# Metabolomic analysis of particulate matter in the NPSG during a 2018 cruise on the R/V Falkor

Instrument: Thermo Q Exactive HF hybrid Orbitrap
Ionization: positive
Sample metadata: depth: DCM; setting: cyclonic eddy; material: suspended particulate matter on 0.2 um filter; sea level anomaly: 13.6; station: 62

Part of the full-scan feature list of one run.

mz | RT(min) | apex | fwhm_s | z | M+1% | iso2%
61.029 | 0.04 | 1.1e6 | 7 | - | - | -
98.072 | 0.10 | 1.8e6 | 3 | - | - | -
85.077 | 0.10 | 1.6e6 | 4 | - | - | -
101.071 | 0.10 | 7.1e5 | 3 | - | - | -
84.056 | 0.12 | 7.1e6 | 3 | - | - | -
124.087 | 0.12 | 4.9e6 | 3 | - | - | -
99.056 | 0.12 | 1.4e6 | 4 | - | - | -
113.071 | 0.12 | 3.9e5 | 4 | - | - | -
74.097 | 0.13 | 1.6e7 | 4 | 1 | 4 | -
101.108 | 0.13 | 5.4e6 | 3 | - | - | -
111.092 | 0.13 | 5.1e6 | 4 | - | - | -
72.081 | 0.13 | 5.0e6 | 3 | - | - | -
139.123 | 0.13 | 3.8e6 | 4 | - | - | -
113.108 | 0.13 | 2.1e6 | 4 | - | - | -
115.123 | 0.13 | 1.8e6 | 4 | - | - | -
88.076 | 0.13 | 1.6e6 | 17 | - | - | -
73.077 | 0.13 | 1.2e6 | 4 | - | - | -
758.822 | 0.13 | 1.1e6 | 5 | - | - | -
727.822 | 0.13 | 1.0e6 | 4 | - | - | -
100.113 | 0.13 | 1.0e6 | 3 | - | - | -
97.077 | 0.13 | 1.0e6 | 4 | - | - | -
769.812 | 0.13 | 9.4e5 | 4 | - | - | -
99.092 | 0.13 | 9.2e5 | 4 | - | - | -
842.805 | 0.13 | 8.9e5 | 4 | - | - | -
811.804 | 0.13 | 8.0e5 | 5 | - | - | -
102.128 | 0.13 | 7.5e5 | 3 | - | - | -
853.795 | 0.13 | 7.0e5 | 4 | - | - | -
167.154 | 0.13 | 6.6e5 | 4 | - | - | -
601.848 | 0.13 | 6.6e5 | 4 | - | - | -
747.831 | 0.13 | 5.4e5 | 5 | - | - | -
696.820 | 0.13 | 5.3e5 | 4 | - | - | -
663.848 | 0.13 | 4.8e5 | 4 | - | - | -
96.081 | 0.13 | 4.7e5 | 3 | - | - | -
621.857 | 0.13 | 3.9e5 | 4 | - | - | -
230.248 | 0.13 | 3.8e5 | 4 | - | - | -
612.838 | 0.13 | 3.7e5 | 5 | - | - | -
128.954 | 0.15 | 2.1e8 | 9 | 1 | 1 | 1
234.918 | 0.15 | 5.1e7 | 7 | 1 | 2 | 1
274.910 | 0.15 | 4.0e7 | 7 | 1 | 2 | 1
168.946 | 0.15 | 2.7e7 | 8 | 1 | 1 | 1
62.982 | 0.15 | 2.3e7 | 10 | - | - | -
340.882 | 0.15 | 2.1e7 | 6 | 1 | 3 | 2
318.900 | 0.15 | 1.2e7 | 6 | 1 | 3 | 2
380.875 | 0.15 | 1.1e7 | 6 | 1 | 4 | -
296.918 | 0.15 | 8.0e6 | 7 | 1 | 4 | 2
402.883 | 0.15 | 7.1e6 | 6 | 1 | 5 | -
446.847 | 0.15 | 7.0e6 | 6 | 1 | 6 | -
380.900 | 0.15 | 5.2e6 | 7 | 1 | 5 | -
424.865 | 0.15 | 5.1e6 | 6 | 1 | 5 | -
526.884 | 0.15 | 4.7e6 | 6 | 1 | 7 | -
486.865 | 0.15 | 4.5e6 | 6 | 1 | 6 | -
464.883 | 0.15 | 4.3e6 | 6 | 1 | 7 | -
548.866 | 0.15 | 4.0e6 | 6 | - | - | -
632.848 | 0.15 | 3.8e6 | 6 | 1 | 10 | -
486.839 | 0.15 | 3.6e6 | 5 | - | - | -
716.830 | 0.15 | 3.5e6 | 5 | 1 | 11 | -
144.928 | 0.15 | 3.4e6 | 9 | - | - | -
570.848 | 0.15 | 3.2e6 | 6 | 1 | 10 | -
552.811 | 0.15 | 3.1e6 | 5 | - | - | -
654.830 | 0.15 | 2.7e6 | 5 | - | - | -
800.813 | 0.15 | 2.7e6 | 5 | - | - | -
208.939 | 0.15 | 2.7e6 | 7 | - | - | -
212.936 | 0.15 | 2.3e6 | 7 | - | - | -
610.866 | 0.15 | 2.1e6 | 6 | - | - | -
252.928 | 0.15 | 2.1e6 | 7 | - | - | -
508.847 | 0.15 | 2.0e6 | 6 | - | - | -
694.849 | 0.15 | 2.0e6 | 6 | - | - | -
676.812 | 0.15 | 1.7e6 | 5 | - | - | -
592.829 | 0.15 | 1.6e6 | 5 | - | - | -
530.831 | 0.15 | 1.6e6 | 5 | - | - | -
358.919 | 0.15 | 1.6e6 | 7 | - | - | -
250.892 | 0.15 | 1.5e6 | 7 | - | - | -
338.342 | 0.15 | 1.5e6 | 6 | 1 | 23 | -
314.903 | 0.15 | 1.4e6 | 7 | - | - | -
292.876 | 0.15 | 1.4e6 | 7 | - | - | -
778.831 | 0.15 | 1.3e6 | 5 | - | - | -
614.812 | 0.15 | 1.3e6 | 5 | - | - | -
738.812 | 0.15 | 1.3e6 | 5 | - | - | -
290.884 | 0.15 | 1.2e6 | 7 | - | - | -
636.794 | 0.15 | 1.1e6 | 5 | - | - | -
592.804 | 0.15 | 1.0e6 | 5 | - | - | -
698.795 | 0.15 | 9.8e5 | 5 | - | - | -
674.839 | 0.15 | 9.5e5 | 5 | - | - | -
658.775 | 0.15 | 9.4e5 | 5 | - | - | -
822.795 | 0.15 | 9.3e5 | 5 | - | - | -
643.839 | 0.15 | 8.4e5 | 5 | - | - | -
442.901 | 0.15 | 8.3e5 | 6 | - | - | -
332.869 | 0.15 | 7.3e5 | 6 | - | - | -
685.830 | 0.15 | 7.2e5 | 5 | - | - | -
420.867 | 0.15 | 6.9e5 | 5 | - | - | -
356.856 | 0.15 | 6.7e5 | 6 | - | - | -
720.776 | 0.15 | 6.5e5 | 5 | - | - | -
358.893 | 0.15 | 6.5e5 | 5 | - | - | -
398.841 | 0.15 | 6.2e5 | 7 | - | - | -
782.776 | 0.15 | 5.3e5 | 5 | - | - | -
764.740 | 0.15 | 5.2e5 | 5 | - | - | -
89.108 | 0.15 | 5.1e5 | 9 | - | - | -
804.759 | 0.15 | 5.1e5 | 5 | - | - | -
590.857 | 0.15 | 4.9e5 | 4 | - | - | -
396.849 | 0.15 | 4.8e5 | 6 | - | - | -
